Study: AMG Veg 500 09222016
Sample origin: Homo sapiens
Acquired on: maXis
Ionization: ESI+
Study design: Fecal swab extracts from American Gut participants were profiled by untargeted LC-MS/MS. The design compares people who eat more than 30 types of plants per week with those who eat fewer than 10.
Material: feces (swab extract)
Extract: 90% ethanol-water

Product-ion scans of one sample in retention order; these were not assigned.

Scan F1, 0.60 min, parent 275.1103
large: 275.1079
small: 111.0487,118.0671,122.0173,122.0724,143.0494,143.9747,159.0881,165.0257,168.9294,170.0585,175.0053,185.1222,187.0671,195.0278,207.0594,217.1067,226.0577,230.0248,244.0632,259.0497,273.0775

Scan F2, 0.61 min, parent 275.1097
large: 275.1096
medium: 85.0102,96.0555,115.0507,122.0223,162.0590,165.0755,182.9729,216.0974,249.1402,250.9559,259.0826,273.1405,273.2209
small: 107.0723,118.9457,154.0730,182.1285,188.0385,222.0847,258.1173,259.1201

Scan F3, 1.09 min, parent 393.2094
large: 393.2085
medium: 96.0473,109.1009,152.9995,196.1066,204.9918,205.0806,244.0315,252.0771,305.1562,309.1404,326.1495,341.2385,352.1448,374.4151,391.2856
small: 132.0987,156.0172,201.0209,202.1047,347.1873,366.2108

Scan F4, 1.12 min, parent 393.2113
large: 393.2122
medium: 79.0559,90.9498,127.8864,149.0173,165.9722,183.0060,210.0811,215.0554,219.1054,252.0367,268.0229,271.0902,273.0216,286.1067,321.0813,323.1458,324.0117,327.1625,347.1896,362.0162,365.1941

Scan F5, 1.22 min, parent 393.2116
large: 393.2122
medium: 125.0083,223.0678,245.1069,329.1806,337.1767,367.1928,373.1637
small: 89.0599,147.0115,170.0650,173.0648,203.0639,270.0900,273.8801,274.1476,282.8123,301.8988,305.1216,308.1393,323.1604,365.1957

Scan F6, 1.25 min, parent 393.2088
large: 393.2118
medium: 111.1178,116.9818,122.0213,146.9841,149.0243,211.0055,235.1113,267.0893,304.2004,307.1371,312.1609,327.0406,347.1779,366.1954,369.0603,389.7179
small: 225.0462,264.9732,328.1261,335.7770,365.1051

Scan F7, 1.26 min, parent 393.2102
large: 393.2054
medium: 155.0181,166.0123,176.0173,218.0152,295.0070,302.1018,323.1330,329.1770,330.1745,343.0465,345.2011,360.0049,367.9868,382.0746,391.0953,391.2397
small: 174.9863,178.9724,212.0588,230.8557,257.0809

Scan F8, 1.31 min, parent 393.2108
large: 393.2100
medium: 141.0001,149.0243,171.0213,242.8927,243.1213,248.8209,262.0646,266.9431,272.0959,299.0818,307.1356,308.8513,312.8186,313.1118,327.1806,331.8660,347.1886,353.1915,365.1998,377.1746,378.2259

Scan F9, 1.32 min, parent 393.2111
large: 393.2097
medium: 190.9624,227.2004,243.9877,256.2290,270.8843,329.1675,336.9149,352.1997,370.1999
small: 92.0510,188.1047,221.0982,228.2089,281.0506,307.1339,324.0215,327.8940,331.9149,347.1807,361.8611,391.1166

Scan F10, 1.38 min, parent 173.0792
large: 173.0796
medium: 84.9606,90.9499,109.0924,114.0385,118.9226,122.0175,122.9883,125.9653,126.0969,131.9524,132.0005,146.9102,148.9388,149.9376,150.0114,154.0903,167.9514
small: 133.9160

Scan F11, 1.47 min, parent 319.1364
large: 319.1363
medium: 89.0603,118.9410,119.0817,129.0531,133.0841,133.1024,137.0703,151.0298,152.0508,161.1112,162.9844,199.0756,219.9835,230.0755,235.0415,251.8901,261.1284,272.1786,301.1082,317.1155,317.2080

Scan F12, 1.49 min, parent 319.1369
large: 319.1354
medium: 98.1070,102.0946,132.9679,149.0497,156.1422,162.9191,202.0170,218.8686,219.1390,231.0713,249.8970,255.2241,257.0772,261.1336,277.1253,280.1324,284.0408,286.1077,317.2078
small: 203.1193,270.0520

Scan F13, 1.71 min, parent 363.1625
large: 337.2017,363.1619
medium: 95.0587,115.0552,161.0587,163.0849,173.0616,176.0693,181.0097,198.0597,202.0146,203.0917,211.0655,227.0709,237.1007,240.0623,266.0327,278.7800,297.0585,322.9875,333.1407,361.1259

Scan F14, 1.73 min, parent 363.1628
large: 363.1636
medium: 134.0311,136.0089,159.0676,172.0931,172.1340,190.0476,233.0427,233.0737,244.1617,262.1186,267.1223,283.2609,305.1571,310.0851,313.0312,319.1565,322.0397,323.8674,339.2079,347.1393,361.1875

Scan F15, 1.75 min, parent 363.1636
large: 363.1641
medium: 130.9952,133.0703,156.1430,163.0435,181.0983,196.0542,198.1503,213.1909,220.0306,222.0477,223.0706,228.0283,265.2472,275.1517,303.1487,305.1606,316.9835,324.8921,333.1779,347.1736,361.1567

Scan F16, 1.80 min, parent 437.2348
large: 437.2358
medium: 119.0718,129.1030,146.0634,193.9889,195.1028,206.9532,220.0009,222.0195,224.0610,238.0363,282.1129,287.1342,325.1197,336.9596,347.1794,352.0081,354.0339,370.2076,390.0712,397.2687,435.2621

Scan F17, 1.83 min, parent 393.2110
large: 393.2086
medium: 391.1523
small: 97.0660,121.0887,146.9879,174.0558,198.0010,221.0401,223.0243,224.1400,235.0867,266.0334,275.1577,281.1707,322.9236,347.1082,350.1868,352.0311,355.1920,366.8093,368.9717,375.8475

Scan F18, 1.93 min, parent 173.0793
large: 173.0807
medium: 80.9963,84.9636,90.9027,108.9166,112.9576,127.0717,128.0505,131.9252,140.0291,148.9726,150.0119,156.1100,167.9497

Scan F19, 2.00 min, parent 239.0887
large: 239.0874
medium: 81.0372,89.0584,167.0193,168.9270,177.9837,187.0320,197.1150,205.9502,216.0369,218.0446,221.1201,230.8911

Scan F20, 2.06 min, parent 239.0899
large: 239.0916
medium: 85.1054,113.9645,119.0886,133.0882,134.0999,152.8983,181.1595,186.9373,208.1095,221.0675,221.0958

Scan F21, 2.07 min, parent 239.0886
large: 239.0896
medium: 89.0622,109.1059,152.9285,172.9404,177.0545,186.9346,195.0181,200.1034,213.9118,233.1042
small: 194.1129

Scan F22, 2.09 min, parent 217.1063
large: 173.0795,217.1067
medium: 129.0529,131.0836,147.0000,147.0297,153.9520,154.1196,174.0810,175.0918,176.9851,189.9821,190.9645
small: 194.9442

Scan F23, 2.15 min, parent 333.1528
large: 333.1533
medium: 105.0718,113.0646,135.0533,168.9270,180.9623,183.0982,201.0427,202.0525,213.0545,220.1124,227.9226,231.1735,251.1038,268.1029,269.1822,281.8815,288.1516,304.1850,328.9099,331.1625
small: 243.1107

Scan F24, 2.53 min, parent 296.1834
large: 80.0549,89.0602,133.0871
medium: 87.0412,102.0682,107.0714,111.0745,120.0820,124.0810,134.0901,146.0929,177.1103
small: 116.0731,120.0479,122.0594,122.0955,191.0816,221.1460,226.1002,261.1887,272.1335,294.1432

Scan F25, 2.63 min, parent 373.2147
large: 89.0607,133.0867,177.1117
medium: 87.0443,101.0613,102.0709,120.0784,131.0698,144.0770,166.0907,167.0916,327.2110,371.2030
small: 93.0735,125.0849,128.0489,134.0874,152.9999,217.1072,239.1503,240.1579,371.1635

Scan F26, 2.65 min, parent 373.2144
large: 89.0601,133.0853,144.0774,371.2238
medium: 80.0559,81.0734,84.0872,90.0654,116.0576,127.0821,143.0887,147.0650,175.0993,177.0981,177.1117,179.1071,212.0816,283.1729,309.2015,312.1230,329.0839,371.0735

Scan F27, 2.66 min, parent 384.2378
large: 80.0552,89.0608,133.0858,177.1122
medium: 87.0465,90.0609,102.0702,124.0823,131.0700,135.0897,146.0945,155.0995,175.0941,221.1428,233.0591,237.0948,367.2314
small: 91.0775,191.0969,209.1290,265.1624,273.0884

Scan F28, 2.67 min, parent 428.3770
large: 89.0839,102.0952,133.1218,177.1587
medium: 80.0772,87.0665,124.1140,146.1338,155.1412
small: 90.0887,111.1031,131.1037,134.1258,164.1508,166.1314,188.1549,199.1783,221.1981,425.8411

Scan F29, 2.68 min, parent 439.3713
large: 89.0840,133.1209,177.1567,437.3526
medium: 80.0772,87.0682,90.0872,102.0974,124.1154,134.1244,144.1156,155.1429,166.1344,175.1436,188.1513,221.2000,239.2163,283.2511
small: 103.0632,146.1361,168.1509,419.3520

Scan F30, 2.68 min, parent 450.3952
large: 89.0841,133.1220,177.1608
medium: 80.0767,87.0681,102.0954,107.0989,111.1043,117.1241,124.1144,134.1246,146.1339,155.1422,221.1967
small: 90.0855,131.1101,144.1185,163.0696,166.1329,168.1505,447.8583,448.3148

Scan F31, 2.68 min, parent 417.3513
large: 89.0838,133.1212,177.1583
medium: 87.0681,90.0863,102.0950,124.1162,144.1151,151.1251,175.1468,178.1267,188.1563,219.1893,221.1954,243.1789,281.1646,283.2567,344.3042
small: 86.1173,155.1359,199.1506,331.2679

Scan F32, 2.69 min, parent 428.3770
large: 89.0839,133.1217,177.1581
medium: 80.0780,87.0683,102.0952,103.0668,124.1142,131.1091,134.1278,146.1327,155.1411
small: 86.1204,162.0994,164.1459,166.1306,201.1650,203.1256,283.1566,283.2435,295.1717,426.2647

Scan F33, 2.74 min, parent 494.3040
large: 89.0606,133.0866
medium: 80.0558,87.0452,90.0619,102.0691,107.0684,124.0809,134.0879,146.0962,155.0979,177.1115,491.2874
small: 111.0759,131.0707,171.1091,188.1021,191.0879,221.1386,277.0914,492.1978,492.2703

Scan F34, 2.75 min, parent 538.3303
large: 89.0603,133.0869,155.0997,177.1123
medium: 87.0454,90.0627,102.0680,117.0907,124.0806,134.0895,146.0950,175.0987,199.1271,221.1386
small: 107.0707,111.0729,131.0723,144.0784,168.1050,239.1485,283.1731,535.2823

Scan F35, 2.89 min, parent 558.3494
large: 89.0607,133.0870,215.1279,523.3150
medium: 80.0565,177.1132,197.1160,216.1323,259.1553,303.1818,347.2061,391.2361,435.2644,524.3168,541.3210,558.3525
small: 87.0444,97.0987,102.0680,125.0959,146.0949,542.3347

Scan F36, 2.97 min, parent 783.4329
large: 783.4314
medium: 89.0585,133.0876,177.1102,215.1286,781.4564
small: 129.0769,131.0677,155.1032,183.1426,197.1134,239.1680,246.0983,285.1221,331.1803,423.1982,524.3240,525.2994,768.6142,779.4803,780.4717,781.4099

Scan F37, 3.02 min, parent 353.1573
large: 353.1594
medium: 91.0559,93.0723,117.0950,129.0688,133.0995,143.1034,144.0945,145.1023,151.1139,157.0992,173.0955,175.1154,217.1206,233.1156,235.1322,253.1256,293.1386,333.1299,351.2205
small: 228.1185,243.0566

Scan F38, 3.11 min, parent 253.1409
large: 253.1426
medium: 95.0882,110.1030,111.1080,114.0648,121.1038,140.0303,177.0836,177.1676,194.9820,211.1283

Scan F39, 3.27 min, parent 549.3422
large: 299.1730,300.1837,301.1898,547.3417,549.3390
medium: 80.0542,89.0608,93.0725,133.1019,151.0722,166.0837,197.1125,198.1188,212.1314,225.1398,226.1466,227.1517,241.1707,285.1567,425.2784,426.2683,546.2966

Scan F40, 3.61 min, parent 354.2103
large: 91.0552,313.1855,331.1952
medium: 85.1026,105.0721,177.0236,185.0280,224.0806,295.1707,314.1880,332.1989,333.1985
small: 91.0331,92.0603,107.0517,109.1035,129.0689,149.1304,217.1149,294.1172,295.2285,329.1645

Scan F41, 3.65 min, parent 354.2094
large: 91.0544,313.1832,331.1938
medium: 92.0645,98.9792,107.0513,113.0623,171.0129,185.0308,201.1582,207.0122,314.1818,332.2007,333.1925,349.1961
small: 95.0884,104.0602,126.1009,169.0275,211.1378,295.1800,307.1606

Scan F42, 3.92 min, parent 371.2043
large: 371.2040
medium: 129.0542,328.2043,346.2112
small: 86.1054,91.0494,95.0851,101.0556,107.0714,129.0664,130.0598,131.0833,132.0806,163.1101,175.1027,181.0924,185.0246,186.0202,222.1910,251.1630,329.1904,369.2182

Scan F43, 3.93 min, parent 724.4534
large: 627.4729,644.4954,645.4988,649.4512
medium: 89.0606,133.0867,177.1121,257.2489,357.2758,358.2804,628.4713,646.5029,650.4560
small: 87.0447,131.0704,131.0874,283.1766,359.2895,583.4440,627.4105,647.5094,665.3058

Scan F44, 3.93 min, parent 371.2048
large: 371.2065
medium: 95.0867,135.1164,346.2101
small: 89.0629,91.0565,106.0796,111.0439,122.1042,129.0540,137.1324,147.0626,159.1213,171.0075,174.9689,185.0201,191.1798,249.1878,328.2034,346.1581,347.2176,369.2815

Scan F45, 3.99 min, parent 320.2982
large: 320.2973
medium: 80.0513,81.0698,171.1402
small: 83.0912,91.0559,98.1057,113.0628,116.0642,123.1143,127.0786,149.0258,171.1189,174.0876,193.1078,196.0979,199.1708,209.1415,222.8724,256.1065,261.2080,301.1240

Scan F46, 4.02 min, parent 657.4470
large: 199.1707
medium: 89.0613,133.0866,200.1739
small: 177.1131

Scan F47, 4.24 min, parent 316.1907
large: 86.0975,135.0435,316.1922
medium: 112.0723,136.0471,154.1249,157.0657,168.1393,194.1514,231.1037,232.1059
small: 84.0825,98.0950,131.0859,147.0783,159.0769,162.0621,189.0911,195.1444,201.0897,214.0974,279.2477

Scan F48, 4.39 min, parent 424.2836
large: 252.2682,270.2787,424.2833
medium: 84.0842,89.0635,119.0832,133.0827,135.1152,155.0085,177.0883,198.0534,253.2708,271.2811,350.2412,404.2721,406.2692
small: 99.1050,131.0592,142.0251,148.0642,283.2547,393.2041

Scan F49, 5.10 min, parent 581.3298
large: 227.2005,581.3279
medium: 89.0602,228.2046,401.2655,461.2862,521.3091,578.3264,579.3474
small: 81.0707,95.0850,109.1024,119.0834,121.1015,133.0879,177.1142,255.2331,325.2742,522.3177,577.8506,578.3598

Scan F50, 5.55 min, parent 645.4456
large: 645.4453
small: 80.0587,89.0635,102.0738,109.1048,124.0880,133.0914,171.1452,172.1490,173.1526,177.1208,227.2117,242.2923,255.2430,256.2457,285.2658,501.3256,502.3268,642.5035,643.4161

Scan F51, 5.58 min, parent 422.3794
large: 255.2506
medium: 227.2181,256.2529
small: 85.1068,119.0965,257.2646

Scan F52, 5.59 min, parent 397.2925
large: 397.2921
small: 78.0493,93.0774,106.0929,112.1233,115.0881,123.1302,135.1341,161.1380,167.1088,189.1327,191.1989,219.2337,247.2281,254.2265,270.0655,281.2289,378.3196,382.3208,386.2867,395.2737,395.3394

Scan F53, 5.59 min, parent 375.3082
large: 255.2557
medium: 227.2187,256.2572
small: 119.0799,184.0938,373.2832

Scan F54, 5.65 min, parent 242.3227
large: 79.0653,182.2252

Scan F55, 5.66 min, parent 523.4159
large: 523.4153
medium: 89.0757,133.1081,227.2388,463.3825,521.4365
small: 95.1025,102.0851,109.1194,121.1248,123.1394,135.1406,171.1626,175.1761,199.1636,269.2952,283.3102,287.3237,347.3555,403.3479,464.3869,521.5012

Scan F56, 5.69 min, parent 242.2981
large: 242.2983
small: 83.1049,85.1192,86.0760,116.1332,145.1289

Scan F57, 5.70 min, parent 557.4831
large: 557.4819
medium: 89.0789,133.1113,255.2855,283.3209
small: 81.0865,87.0628,95.1054,102.0892,121.1250,145.1322,148.1558,175.1324,177.1459,256.2880,259.2964,284.3233,377.2904,413.3410,501.4901,554.4539,555.4186

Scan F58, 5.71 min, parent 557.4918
large: 557.4916
medium: 89.0791,283.3261
small: 80.0729,81.0910,85.1207,87.0639,102.0910,133.1145,166.1275,171.1727,177.1529,221.1877,255.2915,259.3029,261.3098,284.3307,501.4806,554.4582,554.9618,555.4269,555.4835

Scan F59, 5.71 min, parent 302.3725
large: 81.0905,83.1040,84.0999,95.1056,109.1255,149.1557,165.2068,167.1779,175.1848,227.2442,228.0810,240.1442,240.2871,253.9783,282.3539,283.3466,284.2369,285.3115

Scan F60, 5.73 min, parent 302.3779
large: 95.1091,109.1268,282.3452
medium: 84.1087,97.1225,125.1257,139.1426,162.1312,185.1806,225.2713,266.8896,268.2664,295.3107

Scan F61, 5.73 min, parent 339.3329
large: 339.3319
medium: 76.0596,95.1059,143.1197,157.1915,171.1763,207.2646,243.2309,337.3196
small: 149.1693,248.2565,279.3375,319.3516

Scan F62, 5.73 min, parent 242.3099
large: 83.1078,186.2331,186.9324,195.1803,223.1171,240.1910

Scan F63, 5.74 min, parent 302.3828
large: 81.0894,83.1059,93.0945,95.1104,97.1238,109.1279,110.0934,110.1367,111.1453,120.1200,121.1343,123.1486,125.1298,129.1201,181.1774,186.1636,199.2274,227.2602,232.1327,255.1639,265.3129,282.3530
